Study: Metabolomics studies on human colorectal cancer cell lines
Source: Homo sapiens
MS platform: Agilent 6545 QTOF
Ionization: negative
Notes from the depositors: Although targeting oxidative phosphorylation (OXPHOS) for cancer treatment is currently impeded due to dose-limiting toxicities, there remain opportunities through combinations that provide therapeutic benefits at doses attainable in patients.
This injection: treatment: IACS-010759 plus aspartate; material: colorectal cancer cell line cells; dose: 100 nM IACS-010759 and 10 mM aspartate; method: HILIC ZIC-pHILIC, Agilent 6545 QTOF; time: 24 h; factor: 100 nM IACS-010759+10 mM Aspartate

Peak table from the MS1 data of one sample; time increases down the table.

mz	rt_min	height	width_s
257.925	19.96	2.4e3	28
417.093	19.97	2.8e3	12
352.098	19.97	2.6e3	6
234.922	19.98	3.3e3	22
562.897	19.99	2.8e3	14
482.986	20.00	2.2e3	5
382.816	20.00	2.1e3	38
233.942	20.00	2.1e3	22
482.960	20.02	4.6e3	22
394.997	20.02	2.1e3	20
306.096	20.07	2.5e3	30
257.927	20.13	2.1e3	3
588.072	20.17	2.5e3	25
560.898	20.22	4.4e3	13
138.956	20.23	4.0e3	92
231.005	20.23	2.4e3	13
562.898	20.24	2.1e3	21
417.095	20.26	2.4e3	33
352.098	20.26	2.3e3	18
442.014	20.26	2.1e3	22
174.958	20.27	3.6e3	9
258.937	20.28	3.4e3	5
338.988	20.33	3.3e3	26
220.904	20.35	4.7e3	34
560.899	20.39	4.1e3	6
156.945	20.42	2.4e3	14
173.973	20.42	2.4e3	34
337.925	20.43	3.0e3	23
358.798	20.44	5.1e3	84
331.000	20.44	2.0e3	30
394.997	20.44	2.0e3	14
398.790	20.45	2.8e3	106
336.816	20.45	2.2e3	63
603.984	20.45	2.0e3	9
236.878	20.46	4.4e3	20
238.859	20.46	3.3e3	66
281.002	20.48	2.0e3	18
174.971	20.48	2.0e3	10
480.735	20.49	3.3e3	91
138.942	20.52	8.5e3	120
